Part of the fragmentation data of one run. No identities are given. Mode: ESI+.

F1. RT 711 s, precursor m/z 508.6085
vs (60-100%): 371.1604 506.5724. s (25-60%): 116.0590 139.9580 162.9432 174.1121 179.0285 187.0327 270.3116 328.8343 410.0849 421.2068 467.3375 505.3436.

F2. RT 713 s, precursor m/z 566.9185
vs (60-100%): 226.9520. s (25-60%): 158.9674. m (5-25%): 135.0063 185.1581 227.9558 231.0212 242.2754 282.1441 282.3047 284.2921 309.3280 510.5509 527.4241 532.4081.

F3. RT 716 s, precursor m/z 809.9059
vs (60-100%): 226.9521. s (25-60%): 135.0040 148.1051 150.1397 270.9924 361.2112 362.9346 401.9619 429.3976 437.1943 472.8937 547.3378 565.8410 622.9479.

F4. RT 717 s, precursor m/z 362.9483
vs (60-100%): 158.9643 179.1414 226.9540. s (25-60%): 107.0910 119.0810 123.0855 180.1417 361.2353. m (5-25%): 122.9764 125.0977 126.9412 327.8139 331.2642 346.1996.

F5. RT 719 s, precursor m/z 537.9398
vs (60-100%): 129.9894 226.9430 534.8196. s (25-60%): 127.1385 158.9690 158.9870 191.0368 193.0867 221.9812 229.2389 265.9471 268.9607 535.5969 535.8730.

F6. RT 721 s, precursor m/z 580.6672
vs (60-100%): 254.2854 282.3177. s (25-60%): 158.9640 226.9532 240.9181 255.2883 268.2982 283.3107 283.3193 492.5407. m (5-25%): 98.1055 256.2681 510.5525 510.5926.

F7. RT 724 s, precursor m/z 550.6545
vs (60-100%): 135.0040 141.0770 155.1033 278.1972 281.3130 313.1721 313.2178 346.1662 361.1619 401.9194 413.3107 485.3951 497.6839 533.5552.

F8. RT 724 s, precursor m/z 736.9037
vs (60-100%): 226.9492 430.9199. s (25-60%): 129.9855 202.9787 228.9528 231.1813 242.9225 401.9398 431.9182 437.1774 520.2525 532.9377 577.3099 633.7670.

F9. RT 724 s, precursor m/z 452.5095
vs (60-100%): 117.0524 123.0380 148.0106 213.0163 229.2294 257.2599 314.0309. s (25-60%): 109.1146 228.2496 231.9375 256.2673 270.3150 367.1789 407.9602.

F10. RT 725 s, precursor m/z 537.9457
vs (60-100%): 129.9874 197.9738 226.9475 265.9651. s (25-60%): 130.9915 198.2339 203.0579 281.2994 282.3207 377.2588 399.2094 437.1147 534.5585 535.5359.

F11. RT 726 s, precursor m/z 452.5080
vs (60-100%): 228.2325. s (25-60%): 140.9591 178.9971 200.1924 230.9287 256.2647 285.3021. m (5-25%): 155.9664 200.2003 201.2153 214.2584 229.2453 271.2675 385.2329.

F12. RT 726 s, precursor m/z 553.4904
vs (60-100%): 158.9653 550.6426. s (25-60%): 129.9879 165.1327 216.9250 226.9457 268.1494 270.3155 405.9436 489.2579 550.5031 551.3948 551.6368. m (5-25%): 128.1470.

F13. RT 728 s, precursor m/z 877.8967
vs (60-100%): 226.9447 424.4548. s (25-60%): 162.9473 184.0824 197.9789 362.9195 401.9359 425.4443 469.9238 473.0903 477.0640 518.4979 537.8921 673.9038.

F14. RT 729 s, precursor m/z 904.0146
vs (60-100%): 452.4820. s (25-60%): 226.9534 362.9251 430.9104 453.4816 498.9066. m (5-25%): 158.9665 334.0083 431.9163 454.5091 565.4189 566.8817 634.8709 712.8268.

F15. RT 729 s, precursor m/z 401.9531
vs (60-100%): 129.9878 158.9647. s (25-60%): 153.0917 162.1262 188.9727 196.9537 197.9823 199.0014 200.9948 283.2659 361.3464 375.6730 399.3083. m (5-25%): 132.9877.

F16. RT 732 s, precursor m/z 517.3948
vs (60-100%): 107.9625 147.0088 175.9556 205.0548 225.1812 226.9598 385.1822 436.4300 474.4623 474.5632 475.4717 488.8578 514.3160 515.3679.

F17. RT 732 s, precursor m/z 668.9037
vs (60-100%): 226.9527 411.2936. s (25-60%): 129.9847 158.9660 158.9978 228.9440 242.9227 278.2538 329.2500 337.1606 389.2979 412.2893 425.3371 666.6003.

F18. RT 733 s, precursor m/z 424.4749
vs (60-100%): 200.2040 256.2694. s (25-60%): 116.0524 122.0984 123.0626 123.1155 154.1567 182.1944 218.9186 222.9464 242.0498 285.3057 308.1651 358.1951.

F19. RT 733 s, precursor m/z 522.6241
vs (60-100%): 520.5701. s (25-60%): 520.4934. m (5-25%): 129.9925 158.9878 169.1527 233.1477 249.9010 268.3058 337.9232 412.8346 413.2790 456.8661 520.6532 520.6725.

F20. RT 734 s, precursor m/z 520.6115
vs (60-100%): 130.1605 158.9630 226.9553 250.2410 269.0069 270.3210 367.9236 393.2156 398.8576 424.2194 451.2494 463.2762 485.3267 518.3401.

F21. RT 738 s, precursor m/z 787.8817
vs (60-100%): 226.9582. s (25-60%): 59.9368 130.1692 265.9691 362.2359 371.2598 430.9128 466.8549 467.8521 514.9922 540.7575 564.8199 715.9424 786.2000.

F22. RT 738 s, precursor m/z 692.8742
vs (60-100%): 226.9524. s (25-60%): 158.9658 158.9951 214.1207 216.9215 270.9858 280.2005 327.9398 328.3972 395.1012 430.9149 514.4103 575.5298 621.6187.

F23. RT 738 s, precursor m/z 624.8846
vs (60-100%): 226.9543. s (25-60%): 158.9627 216.9181 622.4120. m (5-25%): 107.9734 109.0981 218.9118 265.9580 265.9789 268.9670 311.3068 358.2248 379.9246 393.3249.

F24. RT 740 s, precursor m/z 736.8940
vs (60-100%): 226.9494 635.2778. s (25-60%): 158.9636 252.1300 351.3110 362.9317 381.2770 430.9165 466.1750 566.8903 602.2108 673.0141 704.3796 733.5182.

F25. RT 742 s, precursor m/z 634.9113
vs (60-100%): 226.9519. m (5-25%): 61.0798 158.9658 228.9581 264.2730 294.9446 362.9247 363.9364 466.8766 494.7657 503.9711 520.5696 590.2513 632.5969.

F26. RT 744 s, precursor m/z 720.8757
vs (60-100%): 226.9516 447.9006. s (25-60%): 158.9634 227.9565 378.8936 430.9164 467.3617 470.9359 475.9626 515.9307 534.8878 627.7800 658.7179 718.5083.

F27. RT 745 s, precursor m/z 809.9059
vs (60-100%): 226.9554 265.9869 401.9367. s (25-60%): 269.7438 270.9748 335.1476 401.9997 402.0356 437.0866 438.2137 469.9275 507.1094 540.7729 681.8240.

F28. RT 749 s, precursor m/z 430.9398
vs (60-100%): 158.9638. s (25-60%): 90.9725. m (5-25%): 121.1315 139.0888 160.9618 205.1290 226.9516 311.2981 321.8376 335.9672 362.1607 384.1647 415.3065 429.3331.

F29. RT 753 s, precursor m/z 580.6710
vs (60-100%): 254.2868 282.3164. s (25-60%): 268.3043 283.3211 493.5587 578.6169. m (5-25%): 226.9582 242.9259 259.7624 367.8673 437.4793 492.5505 558.3541 577.4041.

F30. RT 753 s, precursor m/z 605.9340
vs (60-100%): 265.9633. s (25-60%): 208.7563 226.9520 266.0030 266.9637 294.9272 350.2119 360.9449 400.9339 473.4401 538.3221 538.8019 578.8451 603.4382.

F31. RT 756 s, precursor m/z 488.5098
vs (60-100%): 226.9617. s (25-60%): 175.0508 207.7727 210.0832 216.9272 240.9238 241.9339 366.8661 377.9306. m (5-25%): 230.9384 240.9454 308.9110 333.1982 478.0117.

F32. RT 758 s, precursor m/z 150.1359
vs (60-100%): 106.0659 121.0830 135.0967. s (25-60%): 95.0636 105.0480 119.0514 120.0827 132.0784 133.0942 134.0960 135.8887.

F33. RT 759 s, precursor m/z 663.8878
vs (60-100%): 468.8167. s (25-60%): 226.9547. m (5-25%): 156.9364 158.9611 158.9879 252.2039 284.2960 325.1490 330.9066 362.9218 362.9749 551.3043 558.5120 661.4953.

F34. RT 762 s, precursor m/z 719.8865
vs (60-100%): 158.9632 226.9568 242.9299. s (25-60%): 140.9587 198.1245 231.0237 242.9035 244.8844 325.3055 364.1865 489.8372 533.8070 569.7908 716.9307.

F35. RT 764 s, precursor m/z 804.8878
vs (60-100%): 158.9611 226.9527 430.9179. s (25-60%): 100.1121 194.0878 263.1426 265.9637 271.9814 378.9057 469.9153 624.7249 650.8069 702.8992 712.0423.

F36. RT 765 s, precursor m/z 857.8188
vs (60-100%): 158.9605 226.9498. s (25-60%): 175.0602 242.9321 354.8878 362.9177 363.9373 453.8920 515.8743 542.8082 581.3209 628.7479 656.3026 855.5602.

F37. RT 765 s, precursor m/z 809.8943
vs (60-100%): 226.9524. s (25-60%): 129.9902 135.0550 158.9675 227.9494 253.1138 265.9610 323.2586 352.8831 362.9305 401.9207 469.9051 537.9350 598.7883.

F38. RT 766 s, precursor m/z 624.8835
vs (60-100%): 226.9564. s (25-60%): 124.8419 137.0560 191.0199 216.9237 270.9657 282.9590 312.8727 357.1375 412.8333 426.8299 591.8547 621.4230 622.4011.

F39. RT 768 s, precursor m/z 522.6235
vs (60-100%): 520.5746. s (25-60%): 144.9334 149.0188 151.1158 214.0306 254.2910 284.2989 300.8724 307.9102 322.8546 366.8439 391.2224 520.2460 520.6794.

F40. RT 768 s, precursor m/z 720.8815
vs (60-100%): 226.9547 430.9167. s (25-60%): 158.9685 270.9913 362.9024 362.9743 371.0450 430.9812 447.9000 490.8423 515.0151 566.9086 616.7954 717.5157.

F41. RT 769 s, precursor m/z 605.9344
vs (60-100%): 226.9538 265.9656. s (25-60%): 158.9632 198.0023 553.4260. m (5-25%): 135.0110 144.9481 212.9939 243.9376 256.2649 296.3518 338.3551 498.9548 603.5811.

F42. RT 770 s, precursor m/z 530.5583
vs (60-100%): 158.9655 224.0964 226.9555 329.2463 427.7305 497.3115. s (25-60%): 140.1434 221.1035 326.9540 327.1050 333.2173 366.9225 390.8486 488.5146.

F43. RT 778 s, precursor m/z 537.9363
vs (60-100%): 226.9525. s (25-60%): 129.9890 158.9560 158.9784 197.9793 227.9640 256.2639 265.9572 270.3171 298.8820 506.3298 535.3384 535.5408 536.3555.

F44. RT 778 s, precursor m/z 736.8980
vs (60-100%): 226.9465. s (25-60%): 135.0039 226.9662 235.1307 362.9258 430.9003 566.8956 734.5127. m (5-25%): 216.9136 227.1662 233.1047 273.7318 307.7249 558.8393.

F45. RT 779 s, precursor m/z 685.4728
vs (60-100%): 226.9529 683.4513 683.5793. s (25-60%): 134.9973 158.9648 207.8029 216.9229 366.9089 399.9655 412.1684 430.9279 505.8256 614.4676 682.5513.

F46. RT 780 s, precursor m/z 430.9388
vs (60-100%): 158.9660. s (25-60%): 226.9529. m (5-25%): 90.9738 159.9622 166.2156 197.0804 209.0835 217.0551 251.1571 312.3028 371.2222 389.2127 428.2174 429.3313.

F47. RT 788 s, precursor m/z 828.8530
vs (60-100%): 226.9502 420.8848. s (25-60%): 158.9666 207.9969 321.1909 362.9273 422.8801 430.9221 498.8952 519.9337 572.8077 622.7920 706.8511 711.3831.

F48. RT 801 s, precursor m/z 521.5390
vs (60-100%): 371.3323 395.2753 397.4642 412.8262 422.4227 433.3205 433.4985 434.7536 454.2603 460.8194 469.8240 480.4745 489.9854 498.4808.

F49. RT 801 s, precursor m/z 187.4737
vs (60-100%): 116.9300 127.9401 128.9631. s (25-60%): 97.9813 116.9687 130.0128 135.9506 139.9482 146.0269 148.0181 152.9494 154.9773 156.9836 166.9481.

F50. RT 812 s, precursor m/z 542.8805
vs (60-100%): 392.8308 428.8442 442.4841. s (25-60%): 150.9685 265.9500 341.9884 389.4746 400.1364 414.1646 424.4870 429.8537 451.4813 476.7966 498.5193.

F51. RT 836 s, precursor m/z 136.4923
vs (60-100%): 116.9318 134.9459. s (25-60%): 88.9505 97.9563 106.9618 118.9425 120.9558 124.9712. m (5-25%): 112.0271 117.9622 120.0182 120.9982 122.9656 133.9771.

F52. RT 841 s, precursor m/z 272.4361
vs (60-100%): 198.9452 216.9554 234.9678. s (25-60%): 167.9206 170.9356 182.9460 214.9285 224.9702 231.9113 233.9264 260.9404. m (5-25%): 217.9112 234.9279 241.9149.

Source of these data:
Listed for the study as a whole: Acropora yongei, Pocillopora damicornis, Bryopsis, Halimeda
Mass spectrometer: maXis
Sample: method: maXis instrument
Data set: coral-algae laboratory interaction experiments
